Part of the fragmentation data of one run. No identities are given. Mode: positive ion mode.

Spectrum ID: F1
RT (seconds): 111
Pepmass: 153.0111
productMz:143.969; abundance:11 / productMz:141.991; abundance:11 / productMz:141.016; abundance:20 / productMz:140.977; abundance:18 / productMz:139.000; abundance:9 /
productMz:125.991; abundance:9 / productMz:123.008; abundance:22 / productMz:104.997; abundance:31 / productMz:101.015; abundance:26 / productMz:97.007; abundance:100 /
productMz:95.012; abundance:12 / productMz:88.980; abundance:10 / productMz:78.994; abundance:31 / productMz:74.930; abundance:13

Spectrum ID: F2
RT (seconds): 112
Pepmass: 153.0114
productMz:141.014; abundance:18 / productMz:140.982; abundance:25 / productMz:139.000; abundance:14 / productMz:123.009; abundance:24 / productMz:118.017; abundance:46 /
productMz:109.011; abundance:21 / productMz:108.988; abundance:16 / productMz:104.995; abundance:23 / productMz:101.015; abundance:14 / productMz:97.008; abundance:100 /
productMz:79.019; abundance:16 / productMz:78.997; abundance:56 / productMz:74.929; abundance:12 / productMz:72.938; abundance:15

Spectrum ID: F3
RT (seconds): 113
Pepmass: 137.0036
productMz:116.997; abundance:8 / productMz:107.990; abundance:8 / productMz:105.939; abundance:8 / productMz:104.014; abundance:32 / productMz:100.005; abundance:15 /
productMz:95.998; abundance:100 / productMz:95.010; abundance:86 / productMz:87.993; abundance:9 / productMz:86.993; abundance:89 / productMz:86.005; abundance:19 /
productMz:77.987; abundance:11 / productMz:72.941; abundance:9 / productMz:71.010; abundance:13 / productMz:69.988; abundance:13

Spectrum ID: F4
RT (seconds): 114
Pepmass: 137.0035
productMz:120.966; abundance:7 / productMz:118.992; abundance:8 / productMz:116.007; abundance:20 / productMz:107.990; abundance:7 / productMz:104.014; abundance:41 /
productMz:99.006; abundance:22 / productMz:95.999; abundance:100 / productMz:95.008; abundance:65 / productMz:87.926; abundance:6 / productMz:86.992; abundance:100 /
productMz:86.942; abundance:10 / productMz:78.968; abundance:6 / productMz:77.988; abundance:27 / productMz:77.001; abundance:14

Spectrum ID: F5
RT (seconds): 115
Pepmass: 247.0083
productMz:189.916; abundance:14 / productMz:187.002; abundance:100 / productMz:186.928; abundance:72 / productMz:171.980; abundance:9 / productMz:171.903; abundance:18 /
productMz:168.993; abundance:36 / productMz:168.919; abundance:32 / productMz:159.007; abundance:95 / productMz:153.895; abundance:29 / productMz:143.983; abundance:42 /
productMz:143.012; abundance:48 / productMz:140.997; abundance:14 / productMz:125.000; abundance:20 / productMz:90.904; abundance:11

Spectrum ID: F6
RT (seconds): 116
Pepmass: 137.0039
productMz:116.004; abundance:13 / productMz:109.988; abundance:4 / productMz:104.015; abundance:58 / productMz:102.953; abundance:8 / productMz:95.998; abundance:62 /
productMz:95.009; abundance:100 / productMz:87.995; abundance:9 / productMz:86.992; abundance:51 / productMz:86.099; abundance:5 / productMz:86.004; abundance:24 /
productMz:78.014; abundance:4 / productMz:77.987; abundance:36 / productMz:76.997; abundance:4 / productMz:74.012; abundance:13

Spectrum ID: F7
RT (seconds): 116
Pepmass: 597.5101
productMz:566.956; abundance:8 / productMz:545.955; abundance:10 / productMz:537.505; abundance:20 / productMz:529.505; abundance:11 / productMz:529.005; abundance:19 /
productMz:528.501; abundance:100 / productMz:519.495; abundance:25 / productMz:519.432; abundance:8 / productMz:498.993; abundance:9 / productMz:472.488; abundance:10 /
productMz:451.493; abundance:12 / productMz:442.486; abundance:12 / productMz:172.995; abundance:11 / productMz:154.985; abundance:10

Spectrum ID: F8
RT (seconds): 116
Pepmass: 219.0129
productMz:219.011; abundance:9 / productMz:201.000; abundance:8 / productMz:187.950; abundance:4 / productMz:159.008; abundance:100 / productMz:157.013; abundance:4 /
productMz:152.969; abundance:9 / productMz:143.983; abundance:37 / productMz:140.997; abundance:7 / productMz:134.958; abundance:15 / productMz:125.973; abundance:7 /
productMz:122.984; abundance:7 / productMz:99.000; abundance:3 / productMz:97.004; abundance:5 / productMz:79.020; abundance:7

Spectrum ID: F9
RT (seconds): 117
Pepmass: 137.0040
productMz:125.010; abundance:8 / productMz:116.008; abundance:12 / productMz:109.990; abundance:8 / productMz:108.010; abundance:13 / productMz:104.014; abundance:45 /
productMz:95.999; abundance:47 / productMz:95.010; abundance:100 / productMz:94.976; abundance:6 / productMz:88.878; abundance:5 / productMz:86.994; abundance:83 /
productMz:86.001; abundance:29 / productMz:83.898; abundance:8 / productMz:77.987; abundance:15 / productMz:76.998; abundance:19

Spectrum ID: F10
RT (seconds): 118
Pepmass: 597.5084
productMz:565.959; abundance:10 / productMz:545.487; abundance:8 / productMz:537.998; abundance:6 / productMz:537.501; abundance:13 / productMz:529.489; abundance:6 /
productMz:528.997; abundance:30 / productMz:528.500; abundance:100 / productMz:520.498; abundance:6 / productMz:519.498; abundance:24 / productMz:507.496; abundance:13 /
productMz:498.502; abundance:12 / productMz:360.861; abundance:6 / productMz:172.996; abundance:13 / productMz:154.983; abundance:7

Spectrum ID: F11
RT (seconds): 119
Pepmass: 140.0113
productMz:124.962; abundance:31 / productMz:119.010; abundance:31 / productMz:108.997; abundance:15 / productMz:104.960; abundance:13 / productMz:99.002; abundance:43 /
productMz:97.008; abundance:100 / productMz:95.998; abundance:43 / productMz:95.006; abundance:16 / productMz:90.946; abundance:23 / productMz:80.025; abundance:24 /
productMz:78.993; abundance:46

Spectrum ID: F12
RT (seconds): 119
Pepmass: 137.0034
productMz:116.004; abundance:19 / productMz:104.034; abundance:8 / productMz:104.016; abundance:33 / productMz:97.006; abundance:13 / productMz:95.998; abundance:56 /
productMz:95.009; abundance:100 / productMz:87.928; abundance:8 / productMz:86.992; abundance:92 / productMz:86.026; abundance:7 / productMz:86.003; abundance:15 /
productMz:78.989; abundance:13 / productMz:77.989; abundance:9 / productMz:76.996; abundance:14 / productMz:74.973; abundance:9

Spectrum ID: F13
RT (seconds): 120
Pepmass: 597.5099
productMz:537.999; abundance:4 / productMz:529.503; abundance:8 / productMz:528.998; abundance:12 / productMz:528.497; abundance:100 / productMz:519.991; abundance:5 /
productMz:519.496; abundance:22 / productMz:507.490; abundance:5 / productMz:498.513; abundance:9 / productMz:498.489; abundance:9 / productMz:472.493; abundance:8 /
productMz:341.947; abundance:6 / productMz:247.934; abundance:7 / productMz:170.969; abundance:5 / productMz:136.975; abundance:6

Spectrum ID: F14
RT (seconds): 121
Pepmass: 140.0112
productMz:134.990; abundance:36 / productMz:125.974; abundance:34 / productMz:124.966; abundance:24 / productMz:118.998; abundance:20 / productMz:116.968; abundance:13 /
productMz:110.986; abundance:18 / productMz:103.956; abundance:21 / productMz:99.005; abundance:26 / productMz:98.002; abundance:31 / productMz:97.008; abundance:100 /
productMz:88.964; abundance:24 / productMz:82.094; abundance:33 / productMz:78.996; abundance:57 / productMz:77.875; abundance:20

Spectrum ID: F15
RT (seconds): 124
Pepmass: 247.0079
productMz:204.938; abundance:11 / productMz:189.915; abundance:26 / productMz:187.002; abundance:56 / productMz:186.928; abundance:66 / productMz:171.905; abundance:36 /
productMz:168.991; abundance:42 / productMz:168.919; abundance:27 / productMz:159.007; abundance:100 / productMz:153.895; abundance:41 / productMz:143.984; abundance:28 /
productMz:143.012; abundance:46 / productMz:140.996; abundance:17 / productMz:125.001; abundance:23 / productMz:90.903; abundance:14

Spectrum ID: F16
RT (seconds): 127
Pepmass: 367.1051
productMz:367.101; abundance:100 / productMz:311.140; abundance:7 / productMz:307.028; abundance:7 / productMz:289.056; abundance:11 / productMz:282.026; abundance:6 /
productMz:271.073; abundance:6 / productMz:249.075; abundance:6 / productMz:247.065; abundance:11 / productMz:231.001; abundance:7 / productMz:195.022; abundance:6 /
productMz:185.046; abundance:10 / productMz:172.017; abundance:10 / productMz:109.096; abundance:6 / productMz:101.077; abundance:7

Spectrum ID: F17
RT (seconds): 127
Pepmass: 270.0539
productMz:260.020; abundance:100 / productMz:242.007; abundance:46 / productMz:229.003; abundance:35 / productMz:223.998; abundance:27 / productMz:210.992; abundance:66 /
productMz:208.976; abundance:20 / productMz:192.981; abundance:23 / productMz:151.040; abundance:50 / productMz:150.986; abundance:19 / productMz:145.972; abundance:40 /
productMz:134.977; abundance:20 / productMz:111.982; abundance:26 / productMz:99.050; abundance:23 / productMz:95.011; abundance:18

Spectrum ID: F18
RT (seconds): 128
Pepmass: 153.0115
productMz:141.990; abundance:13 / productMz:140.980; abundance:55 / productMz:139.006; abundance:18 / productMz:125.954; abundance:8 / productMz:123.012; abundance:9 /
productMz:115.018; abundance:13 / productMz:110.024; abundance:27 / productMz:109.010; abundance:12 / productMz:107.051; abundance:13 / productMz:101.015; abundance:14 /
productMz:97.006; abundance:100 / productMz:92.994; abundance:10 / productMz:79.021; abundance:16 / productMz:78.997; abundance:71

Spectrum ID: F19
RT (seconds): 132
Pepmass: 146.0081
productMz:134.920; abundance:38 / productMz:116.005; abundance:30 / productMz:109.989; abundance:12 / productMz:106.979; abundance:13 / productMz:105.992; abundance:12 /
productMz:104.015; abundance:70 / productMz:97.009; abundance:13 / productMz:95.999; abundance:17 / productMz:95.009; abundance:100 / productMz:90.945; abundance:19 /
productMz:88.968; abundance:15 / productMz:86.992; abundance:30 / productMz:77.987; abundance:65 / productMz:72.939; abundance:19

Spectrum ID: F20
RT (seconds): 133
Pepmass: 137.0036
productMz:116.002; abundance:4 / productMz:105.012; abundance:10 / productMz:104.015; abundance:62 / productMz:101.005; abundance:4 / productMz:97.002; abundance:6 /
productMz:95.999; abundance:72 / productMz:95.010; abundance:100 / productMz:94.989; abundance:10 / productMz:94.857; abundance:5 / productMz:91.987; abundance:8 /
productMz:89.001; abundance:6 / productMz:86.992; abundance:84 / productMz:86.003; abundance:37 / productMz:77.987; abundance:40

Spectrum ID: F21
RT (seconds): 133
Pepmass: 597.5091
productMz:545.950; abundance:9 / productMz:545.493; abundance:5 / productMz:537.499; abundance:12 / productMz:528.996; abundance:21 / productMz:528.501; abundance:100 /
productMz:519.497; abundance:27 / productMz:507.501; abundance:6 / productMz:498.505; abundance:7 / productMz:454.933; abundance:5 / productMz:453.952; abundance:6 /
productMz:342.922; abundance:6 / productMz:154.984; abundance:6 / productMz:152.954; abundance:8 / productMz:136.977; abundance:7

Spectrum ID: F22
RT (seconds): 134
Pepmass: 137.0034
productMz:118.016; abundance:4 / productMz:116.006; abundance:11 / productMz:113.023; abundance:6 / productMz:108.997; abundance:5 / productMz:107.990; abundance:4 /
productMz:104.015; abundance:56 / productMz:97.002; abundance:4 / productMz:95.999; abundance:65 / productMz:95.009; abundance:100 / productMz:87.927; abundance:4 /
productMz:86.993; abundance:66 / productMz:86.003; abundance:21 / productMz:78.993; abundance:3 / productMz:77.986; abundance:21

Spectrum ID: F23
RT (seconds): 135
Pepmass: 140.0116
productMz:124.964; abundance:6 / productMz:118.985; abundance:26 / productMz:110.007; abundance:24 / productMz:109.978; abundance:26 / productMz:107.000; abundance:24 /
productMz:99.002; abundance:20 / productMz:97.991; abundance:15 / productMz:97.006; abundance:100 / productMz:91.001; abundance:16 / productMz:88.991; abundance:16 /
productMz:88.960; abundance:15 / productMz:80.992; abundance:17 / productMz:78.999; abundance:35 / productMz:78.985; abundance:15

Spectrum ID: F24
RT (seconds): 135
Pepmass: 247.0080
productMz:204.940; abundance:16 / productMz:187.002; abundance:63 / productMz:186.930; abundance:59 / productMz:171.905; abundance:51 / productMz:168.993; abundance:8 /
productMz:168.915; abundance:24 / productMz:159.007; abundance:100 / productMz:153.893; abundance:23 / productMz:143.983; abundance:36 / productMz:143.014; abundance:39 /
productMz:140.997; abundance:17 / productMz:125.003; abundance:21 / productMz:99.001; abundance:9 / productMz:90.903; abundance:21

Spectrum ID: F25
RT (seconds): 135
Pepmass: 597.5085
productMz:565.959; abundance:22 / productMz:545.952; abundance:15 / productMz:537.508; abundance:16 / productMz:529.503; abundance:16 / productMz:529.005; abundance:21 /
productMz:528.724; abundance:9 / productMz:528.496; abundance:100 / productMz:519.989; abundance:11 / productMz:519.499; abundance:31 / productMz:507.503; abundance:11 /
productMz:451.487; abundance:8 / productMz:205.045; abundance:8 / productMz:172.998; abundance:12 / productMz:154.986; abundance:12

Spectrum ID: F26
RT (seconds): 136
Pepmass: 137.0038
productMz:121.991; abundance:5 / productMz:116.007; abundance:6 / productMz:105.007; abundance:6 / productMz:104.014; abundance:81 / productMz:96.998; abundance:8 /
productMz:95.999; abundance:89 / productMz:95.009; abundance:97 / productMz:87.926; abundance:6 / productMz:86.992; abundance:100 / productMz:86.004; abundance:22 /
productMz:79.020; abundance:8 / productMz:78.991; abundance:8 / productMz:77.988; abundance:29 / productMz:76.996; abundance:6

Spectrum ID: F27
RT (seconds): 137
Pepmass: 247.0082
productMz:204.936; abundance:8 / productMz:189.917; abundance:22 / productMz:187.003; abundance:59 / productMz:186.929; abundance:78 / productMz:171.906; abundance:48 /
productMz:168.993; abundance:27 / productMz:168.917; abundance:20 / productMz:159.006; abundance:100 / productMz:153.895; abundance:24 / productMz:143.983; abundance:30 /
productMz:143.012; abundance:61 / productMz:140.999; abundance:15 / productMz:125.002; abundance:15 / productMz:90.903; abundance:9

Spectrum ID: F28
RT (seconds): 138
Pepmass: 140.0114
productMz:126.996; abundance:13 / productMz:124.965; abundance:73 / productMz:122.976; abundance:14 / productMz:104.993; abundance:15 / productMz:103.000; abundance:36 /
productMz:99.005; abundance:100 / productMz:97.010; abundance:95 / productMz:80.989; abundance:14 / productMz:79.021; abundance:19 / productMz:78.996; abundance:97

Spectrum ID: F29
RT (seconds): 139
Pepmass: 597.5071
productMz:565.955; abundance:5 / productMz:537.508; abundance:9 / productMz:528.998; abundance:22 / productMz:528.500; abundance:100 / productMz:519.499; abundance:20 /
productMz:507.504; abundance:10 / productMz:498.493; abundance:8 / productMz:472.494; abundance:7 / productMz:451.494; abundance:14 / productMz:433.956; abundance:6 /
productMz:395.488; abundance:6 / productMz:247.928; abundance:6 / productMz:172.997; abundance:9 / productMz:154.986; abundance:7

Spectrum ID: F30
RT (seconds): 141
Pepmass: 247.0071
productMz:189.912; abundance:17 / productMz:187.002; abundance:66 / productMz:186.929; abundance:82 / productMz:171.905; abundance:27 / productMz:168.993; abundance:28 /
productMz:168.919; abundance:41 / productMz:159.008; abundance:100 / productMz:153.894; abundance:32 / productMz:143.984; abundance:20 / productMz:143.011; abundance:52 /
productMz:140.998; abundance:23 / productMz:125.003; abundance:30 / productMz:108.913; abundance:13 / productMz:90.902; abundance:13

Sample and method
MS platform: Maxis II HD Bruker q-TOF
Preparation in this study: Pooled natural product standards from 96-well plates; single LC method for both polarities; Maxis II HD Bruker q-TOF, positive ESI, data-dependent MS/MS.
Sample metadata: run type: standard
Study: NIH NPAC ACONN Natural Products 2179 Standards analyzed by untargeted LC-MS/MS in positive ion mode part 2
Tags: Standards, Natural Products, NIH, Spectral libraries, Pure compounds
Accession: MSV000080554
